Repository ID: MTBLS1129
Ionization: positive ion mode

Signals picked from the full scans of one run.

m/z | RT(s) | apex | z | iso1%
600.399 | 471 | 5.2e4 | 1 | 27
289.250 | 471 | 2.2e4 | 1 | 20
740.554 | 471 | 1.3e4 | - | -
767.571 | 471 | 1.2e4 | - | -
165.990 | 471 | 1.0e4 | - | -
271.238 | 471 | 7.2e3 | - | -
501.374 | 471 | 6.0e3 | 1 | 34
796.588 | 471 | 5.5e3 | - | -
351.226 | 471 | 2.7e4 | 1 | 19
782.846 | 471 | 1.3e4 | - | -
345.209 | 471 | 1.2e4 | 1 | 20
741.545 | 471 | 8.1e3 | 1 | 72
358.277 | 471 | 8.1e3 | - | -
419.213 | 471 | 5.7e3 | - | -
457.348 | 472 | 8.7e3 | 1 | 29
559.130 | 472 | 1.7e4 | 1 | 46
371.098 | 472 | 1.2e4 | 1 | 35
355.068 | 472 | 1.1e4 | 1 | 31
91.504 | 473 | 1.5e4 | - | -
382.328 | 473 | 6.1e3 | - | -
762.585 | 473 | 1.7e4 | - | -
427.304 | 473 | 6.4e3 | - | -
489.361 | 474 | 7.7e3 | 1 | 18
141.983 | 475 | 3.3e4 | 1 | 17
532.383 | 475 | 4.6e4 | 1 | 26
90.507 | 475 | 4.0e4 | - | -
99.513 | 475 | 1.1e4 | - | -
229.142 | 475 | 7.4e3 | - | -
217.104 | 475 | 8.6e3 | - | -
143.959 | 476 | 9.6e3 | - | -
184.985 | 476 | 1.4e4 | - | -
100.956 | 476 | 6.4e3 | - | -
620.436 | 476 | 3.5e4 | 1 | 30
488.357 | 476 | 3.0e4 | - | -
140.996 | 476 | 1.2e4 | - | -
328.319 | 477 | 1.8e4 | 1 | 20
472.361 | 477 | 6.1e3 | - | -
98.961 | 477 | 1.6e4 | - | -
428.334 | 477 | 7.5e3 | - | -
166.103 | 477 | 5.5e3 | - | -
562.387 | 478 | 1.2e4 | 1 | 28
584.366 | 478 | 6.0e3 | 1 | 32
741.531 | 478 | 6.1e3 | - | -
494.587 | 479 | 4.3e4 | 1 | 7
473.299 | 479 | 1.3e4 | 1 | 24
322.346 | 479 | 9.8e3 | - | -
516.572 | 479 | 7.4e3 | - | -
494.763 | 479 | 6.4e3 | - | -
538.329 | 479 | 4.9e4 | 1 | 20
730.536 | 479 | 2.0e4 | 1 | 26
733.555 | 479 | 6.1e3 | - | -
536.403 | 479 | 1.5e4 | - | -
363.182 | 479 | 2.0e4 | 1 | 20
351.227 | 479 | 1.5e4 | 1 | 17
558.388 | 479 | 7.4e3 | 1 | 55
747.598 | 479 | 6.1e3 | - | -
307.262 | 480 | 3.4e4 | 1 | 16
741.535 | 480 | 6.8e3 | - | -
289.250 | 480 | 6.8e3 | - | -
125.987 | 480 | 2.6e4 | - | -
284.298 | 480 | 2.3e4 | - | -
393.214 | 480 | 1.1e4 | - | -
310.311 | 480 | 8.6e3 | - | -
280.098 | 480 | 6.4e3 | - | -
389.198 | 481 | 2.9e4 | 1 | 20
496.371 | 481 | 3.4e4 | - | -
377.242 | 481 | 2.8e4 | 1 | 20
564.339 | 481 | 2.0e4 | 1 | 28
518.354 | 481 | 1.9e4 | 1 | 22
562.419 | 481 | 1.6e4 | 1 | 30
520.607 | 481 | 1.5e4 | - | -
584.403 | 481 | 7.6e3 | 1 | 27
387.197 | 481 | 6.0e3 | - | -
499.315 | 481 | 5.6e3 | 1 | 24
197.172 | 482 | 2.2e4 | - | -
675.542 | 482 | 3.1e4 | 1 | 35
762.596 | 482 | 2.0e4 | - | -
540.533 | 482 | 2.1e4 | 1 | 30
538.423 | 483 | 3.8e4 | 1 | 24
194.153 | 483 | 1.8e4 | - | -
330.280 | 483 | 5.5e3 | - | -
354.284 | 484 | 6.3e3 | - | -
196.311 | 484 | 5.7e3 | - | -
564.438 | 485 | 3.5e4 | 1 | 28
104.106 | 485 | 1.1e4 | - | -
560.406 | 485 | 3.4e4 | 1 | 28
395.219 | 486 | 3.9e4 | 1 | 20
867.540 | 486 | 1.5e4 | 1 | 43
354.195 | 486 | 8.2e3 | 1 | 23
393.218 | 486 | 6.4e3 | 1 | 24
728.564 | 486 | 6.8e3 | - | -
546.391 | 488 | 4.2e4 | 1 | 28
588.436 | 488 | 6.5e3 | 1 | 36
405.261 | 488 | 3.7e4 | - | -
568.372 | 488 | 3.0e4 | 1 | 33
339.284 | 488 | 1.9e4 | - | -
610.419 | 488 | 1.3e4 | 1 | 32
450.290 | 488 | 9.9e3 | - | -
588.429 | 488 | 6.9e3 | - | -
822.525 | 488 | 6.0e3 | 1 | 35
834.592 | 489 | 3.8e4 | - | -
794.591 | 489 | 3.3e4 | 1 | 26
854.561 | 489 | 2.8e4 | 1 | 37
798.542 | 489 | 2.4e4 | 1 | 27
625.391 | 489 | 2.3e4 | 1 | 34
787.616 | 489 | 1.9e4 | - | -
339.182 | 489 | 1.7e4 | 1 | 20
465.235 | 489 | 1.5e4 | 1 | 21
835.662 | 489 | 1.4e4 | - | -
816.580 | 489 | 1.4e4 | 1 | 31
876.568 | 489 | 1.3e4 | 1 | 44
728.520 | 489 | 1.3e4 | 1 | 31
780.831 | 489 | 1.2e4 | - | -
666.480 | 489 | 1.1e4 | 1 | 42
764.542 | 489 | 1.1e4 | - | -
378.209 | 489 | 8.9e3 | 1 | 24
495.244 | 489 | 7.8e3 | 1 | 25
337.103 | 489 | 6.8e3 | - | -
652.430 | 489 | 6.3e3 | 1 | 44
473.263 | 489 | 5.9e3 | 1 | 24
493.312 | 489 | 5.2e4 | - | -
740.552 | 489 | 5.2e4 | 1 | 45
850.552 | 489 | 5.0e4 | 1 | 36
265.253 | 489 | 4.8e4 | 1 | 18
581.366 | 489 | 3.5e4 | 1 | 29
413.266 | 489 | 2.6e4 | 1 | 26
380.208 | 489 | 2.5e4 | 1 | 24
725.830 | 489 | 2.3e4 | 1 | 7
792.583 | 489 | 2.0e4 | - | -
783.074 | 489 | 1.9e4 | - | -
681.577 | 489 | 1.8e4 | 1 | 43
700.488 | 489 | 1.5e4 | - | -
802.535 | 489 | 1.5e4 | - | -
808.867 | 489 | 1.3e4 | - | -
630.447 | 489 | 1.3e4 | 1 | 44
848.541 | 489 | 1.1e4 | 1 | 34
818.598 | 489 | 1.1e4 | 1 | 29
363.284 | 489 | 1.0e4 | 1 | 22
247.241 | 489 | 9.5e3 | - | -
656.460 | 489 | 9.4e3 | 1 | 35
327.227 | 489 | 8.9e3 | - | -
437.192 | 489 | 8.4e3 | 1 | 23
449.288 | 489 | 4.8e4 | - | -
537.341 | 489 | 4.4e4 | - | -
790.559 | 489 | 1.9e4 | 1 | 39
361.234 | 489 | 1.9e4 | 1 | 23
701.559 | 489 | 1.3e4 | 1 | 47
301.074 | 489 | 1.2e4 | 1 | 20
363.288 | 489 | 1.1e4 | - | -
836.612 | 489 | 9.4e3 | 1 | 30
359.240 | 489 | 7.6e3 | - | -
793.558 | 489 | 7.3e3 | - | -
283.261 | 489 | 7.2e3 | - | -
824.554 | 489 | 7.0e3 | - | -
236.070 | 489 | 6.5e3 | - | -
820.520 | 489 | 6.1e3 | 1 | 40
651.565 | 490 | 1.3e4 | 1 | 42
494.317 | 490 | 1.1e4 | - | -
719.623 | 491 | 5.5e3 | 1 | 55
612.434 | 491 | 1.5e4 | 1 | 32
719.631 | 491 | 5.5e3 | 1 | 55
365.302 | 491 | 3.2e4 | 1 | 19
787.601 | 492 | 1.7e4 | - | -
590.454 | 492 | 1.1e4 | 1 | 32
199.187 | 492 | 8.6e3 | - | -
136.021 | 492 | 5.5e3 | - | -
310.309 | 493 | 3.2e4 | 1 | 19
351.287 | 493 | 1.4e4 | 1 | 21
354.284 | 493 | 7.5e3 | - | -
284.295 | 494 | 3.9e4 | 1 | 16
473.300 | 494 | 3.6e4 | 1 | 20
451.316 | 494 | 1.6e4 | 1 | 23
494.565 | 494 | 8.8e3 | 1 | 34
383.202 | 494 | 1.3e4 | - | -
762.588 | 495 | 1.3e4 | - | -
548.376 | 495 | 5.6e3 | 1 | 37
336.326 | 497 | 1.2e4 | 1 | 25
311.314 | 498 | 5.5e3 | - | -
428.333 | 499 | 6.3e3 | - | -
279.092 | 499 | 2.3e4 | - | -
149.081 | 500 | 5.5e3 | - | -
341.306 | 502 | 3.9e4 | 1 | 19
425.213 | 502 | 1.3e4 | 1 | 21
762.596 | 503 | 8.5e3 | - | -
312.090 | 503 | 5.5e3 | 1 | 20
685.434 | 503 | 1.3e4 | 1 | 48
828.549 | 505 | 5.5e3 | - | -
357.137 | 505 | 7.2e3 | - | -
236.070 | 506 | 6.4e3 | - | -
522.596 | 506 | 1.0e4 | 1 | 39
406.264 | 506 | 5.9e3 | - | -
708.506 | 507 | 1.8e4 | 1 | 42
663.453 | 508 | 2.1e4 | - | -
733.560 | 508 | 5.9e3 | 1 | 43
688.535 | 509 | 1.5e4 | 1 | 38
693.489 | 509 | 8.6e3 | 1 | 38
644.508 | 510 | 1.9e4 | 1 | 34
209.202 | 510 | 1.7e4 | - | -
280.096 | 510 | 6.6e3 | - | -
167.992 | 510 | 6.6e3 | - | -
649.462 | 511 | 1.6e4 | 1 | 36
561.413 | 511 | 3.6e4 | 1 | 29
605.439 | 511 | 2.9e4 | 1 | 35
600.483 | 511 | 2.2e4 | 1 | 32
229.139 | 511 | 1.0e4 | - | -
762.587 | 511 | 6.5e3 | - | -
517.386 | 511 | 2.8e4 | 1 | 26
556.454 | 511 | 1.7e4 | 1 | 34
540.461 | 511 | 6.5e3 | 1 | 34
584.487 | 511 | 6.3e3 | 1 | 45
473.360 | 512 | 1.1e4 | 1 | 28
217.104 | 512 | 9.7e3 | - | -
512.426 | 512 | 6.1e3 | 1 | 37
557.458 | 512 | 6.0e3 | 1 | 21
109.075 | 513 | 6.0e3 | - | -
166.104 | 514 | 7.5e3 | - | -
118.122 | 515 | 7.1e3 | - | -
413.471 | 515 | 2.7e4 | 1 | 6
149.022 | 515 | 1.5e4 | - | -
429.239 | 515 | 8.0e3 | 1 | 26
125.084 | 517 | 2.3e4 | - | -
401.340 | 519 | 2.6e4 | 1 | 27
831.562 | 519 | 5.6e3 | - | -
804.549 | 519 | 4.9e4 | 1 | 42
780.551 | 519 | 3.7e4 | 1 | 39
806.564 | 519 | 2.2e4 | 1 | 36
830.564 | 519 | 1.4e4 | 1 | 39
766.566 | 519 | 9.1e3 | 1 | 40
778.533 | 519 | 7.7e3 | 1 | 36
550.627 | 519 | 7.7e3 | 1 | 38
768.580 | 519 | 7.2e3 | 1 | 46
220.023 | 519 | 7.0e3 | - | -
754.532 | 520 | 1.4e4 | 1 | 38
481.279 | 520 | 5.9e3 | 1 | 29
459.301 | 520 | 7.5e3 | 1 | 31
234.040 | 521 | 2.1e4 | - | -
229.139 | 523 | 7.6e3 | - | -
118.122 | 524 | 5.5e3 | - | -
321.314 | 525 | 8.9e3 | 1 | 21
312.325 | 530 | 1.2e4 | 1 | 25
441.297 | 532 | 6.7e3 | 1 | 29
520.508 | 534 | 1.4e4 | 1 | 34
560.501 | 534 | 8.4e3 | - | -
166.107 | 537 | 5.7e3 | - | -
217.104 | 538 | 7.3e3 | - | -
209.203 | 540 | 2.0e4 | - | -
312.329 | 540 | 1.1e4 | - | -
310.313 | 540 | 7.7e3 | - | -
167.993 | 540 | 6.0e3 | - | -
149.931 | 541 | 1.7e4 | - | -
405.256 | 541 | 6.6e3 | - | -
147.931 | 541 | 1.9e4 | - | -
784.579 | 551 | 5.5e3 | - | -
217.107 | 555 | 6.6e3 | - | -
780.556 | 559 | 6.7e3 | - | -
780.545 | 560 | 6.8e3 | - | -
166.101 | 562 | 5.6e3 | - | -
780.553 | 565 | 5.8e3 | 1 | 55
229.142 | 566 | 6.6e3 | - | -
429.372 | 567 | 1.3e4 | - | -
780.548 | 568 | 6.0e3 | - | -
304.303 | 570 | 3.7e4 | - | -
209.202 | 570 | 1.7e4 | - | -
332.335 | 570 | 1.6e4 | - | -
312.330 | 570 | 1.1e4 | - | -
280.099 | 570 | 7.0e3 | - | -
310.310 | 570 | 6.5e3 | - | -
229.139 | 572 | 7.2e3 | - | -
217.104 | 577 | 9.3e3 | - | -
229.142 | 578 | 7.3e3 | - | -
229.139 | 581 | 7.4e3 | - | -
532.384 | 588 | 5.5e3 | - | -
217.104 | 592 | 9.9e3 | - | -
209.203 | 600 | 2.0e4 | - | -
332.334 | 600 | 1.4e4 | - | -
338.346 | 600 | 9.6e3 | - | -
140.999 | 600 | 7.7e3 | - | -
167.993 | 600 | 5.5e3 | - | -
217.104 | 601 | 1.2e4 | - | -
229.139 | 601 | 8.5e3 | - | -
229.142 | 603 | 8.3e3 | - | -
558.485 | 609 | 3.1e4 | 1 | 34
518.493 | 609 | 2.0e4 | 1 | 35
123.091 | 613 | 1.3e4 | - | -
229.139 | 615 | 7.9e3 | - | -
217.104 | 623 | 1.0e4 | - | -
229.139 | 625 | 7.5e3 | - | -
280.100 | 630 | 9.6e3 | - | -
310.313 | 630 | 9.2e3 | - | -
141.000 | 630 | 9.1e3 | - | -
167.994 | 630 | 6.0e3 | - | -
111.091 | 631 | 1.3e4 | 1 | 10
138.102 | 631 | 9.0e3 | - | -
150.102 | 631 | 6.3e3 | - | -
97.076 | 631 | 8.2e3 | - | -
102.128 | 634 | 2.4e4 | - | -
234.040 | 634 | 6.7e3 | - | -
147.103 | 635 | 3.4e4 | - | -
106.059 | 635 | 2.4e4 | - | -
359.239 | 635 | 1.6e4 | 1 | 18
149.931 | 635 | 1.2e4 | - | -
121.966 | 635 | 1.2e4 | - | -
185.114 | 635 | 1.1e4 | - | -
301.075 | 635 | 8.2e3 | - | -
425.212 | 635 | 6.1e3 | - | -
326.875 | 635 | 5.6e3 | - | -
405.260 | 635 | 4.8e4 | 1 | 19
625.389 | 635 | 4.1e4 | 1 | 27
158.964 | 635 | 2.6e4 | 1 | 2
125.087 | 635 | 2.5e4 | - | -
669.417 | 635 | 2.2e4 | 1 | 31
118.122 | 635 | 2.2e4 | - | -
361.235 | 635 | 2.0e4 | - | -
217.104 | 635 | 1.6e4 | - | -
236.070 | 635 | 1.5e4 | 1 | 12
713.441 | 635 | 9.9e3 | - | -
463.217 | 635 | 8.7e3 | - | -
165.114 | 635 | 3.2e4 | - | -
261.130 | 635 | 2.9e4 | - | -
148.087 | 635 | 1.3e4 | - | -
532.381 | 635 | 7.1e3 | - | -
576.407 | 635 | 7.1e3 | - | -
189.114 | 635 | 6.9e3 | - | -
110.071 | 635 | 6.9e3 | - | -
610.184 | 635 | 6.9e3 | - | -
620.435 | 635 | 6.5e3 | 1 | 35
854.563 | 636 | 5.0e4 | 1 | 30
874.552 | 636 | 4.5e4 | - | -
305.157 | 636 | 3.4e4 | 1 | 11
740.552 | 636 | 2.9e4 | - | -
393.210 | 636 | 1.7e4 | - | -
897.540 | 636 | 8.3e3 | - | -
231.141 | 636 | 7.8e3 | - | -
830.560 | 636 | 3.9e4 | - | -
780.832 | 636 | 3.5e4 | - | -
728.516 | 636 | 1.9e4 | 1 | 35
818.595 | 636 | 1.9e4 | - | -
816.574 | 636 | 1.5e4 | 1 | 41
803.539 | 636 | 1.4e4 | - | -
837.608 | 636 | 1.4e4 | - | -
858.587 | 636 | 9.8e3 | - | -
344.877 | 636 | 5.1e4 | - | -
779.048 | 636 | 3.8e4 | - | -
198.941 | 636 | 3.0e4 | - | -
474.834 | 636 | 3.0e4 | - | -
793.071 | 636 | 3.0e4 | 1 | 43
232.927 | 636 | 3.0e4 | - | -
791.556 | 636 | 2.9e4 | - | -
273.917 | 636 | 2.6e4 | - | -
764.541 | 636 | 2.6e4 | - | -
786.881 | 636 | 2.5e4 | - | -
793.559 | 636 | 2.4e4 | 2 | 54
842.518 | 636 | 2.3e4 | - | -
463.742 | 636 | 2.2e4 | - | -
765.543 | 636 | 2.1e4 | - | -
494.809 | 636 | 2.0e4 | - | -
477.755 | 636 | 1.7e4 | - | -
730.540 | 636 | 1.6e4 | - | -
425.782 | 636 | 1.6e4 | - | -
805.071 | 636 | 1.4e4 | - | -
743.583 | 636 | 1.4e4 | - | -
772.059 | 636 | 1.4e4 | - | -
336.220 | 636 | 1.4e4 | - | -
843.532 | 636 | 1.3e4 | - | -
776.548 | 636 | 1.3e4 | - | -
328.896 | 636 | 1.3e4 | - | -
257.939 | 636 | 1.1e4 | - | -
785.064 | 636 | 1.1e4 | - | -
786.075 | 636 | 9.5e3 | - | -
771.055 | 636 | 9.4e3 | - | -
409.755 | 636 | 9.3e3 | - | -
860.613 | 636 | 8.1e3 | - | -
544.337 | 636 | 8.0e3 | - | -
435.770 | 636 | 7.7e3 | - | -
383.787 | 636 | 7.6e3 | - | -
529.723 | 636 | 7.6e3 | - | -
890.518 | 636 | 6.7e3 | - | -
427.325 | 636 | 6.0e3 | - | -
506.358 | 636 | 5.2e4 | 1 | 23
464.748 | 636 | 5.0e4 | 2 | 48
814.635 | 636 | 4.9e4 | - | -
184.073 | 636 | 4.8e4 | - | -
321.210 | 636 | 4.8e4 | 1 | 19
392.776 | 636 | 4.7e4 | 2 | 41
319.194 | 636 | 4.3e4 | - | -
706.534 | 636 | 3.7e4 | - | -
362.236 | 636 | 3.4e4 | - | -
763.602 | 636 | 3.4e4 | - | -
502.326 | 636 | 3.1e4 | - | -
426.317 | 636 | 2.9e4 | 2 | 47
424.777 | 636 | 2.8e4 | 2 | 52
750.534 | 636 | 2.8e4 | 1 | 67
735.581 | 636 | 2.7e4 | - | -
404.784 | 636 | 2.5e4 | 2 | 49
405.785 | 636 | 2.5e4 | 2 | 38
410.759 | 636 | 2.3e4 | - | -
339.219 | 636 | 2.0e4 | - | -
603.533 | 636 | 1.9e4 | 1 | 40
548.406 | 636 | 1.9e4 | - | -
390.772 | 636 | 1.8e4 | 2 | 56
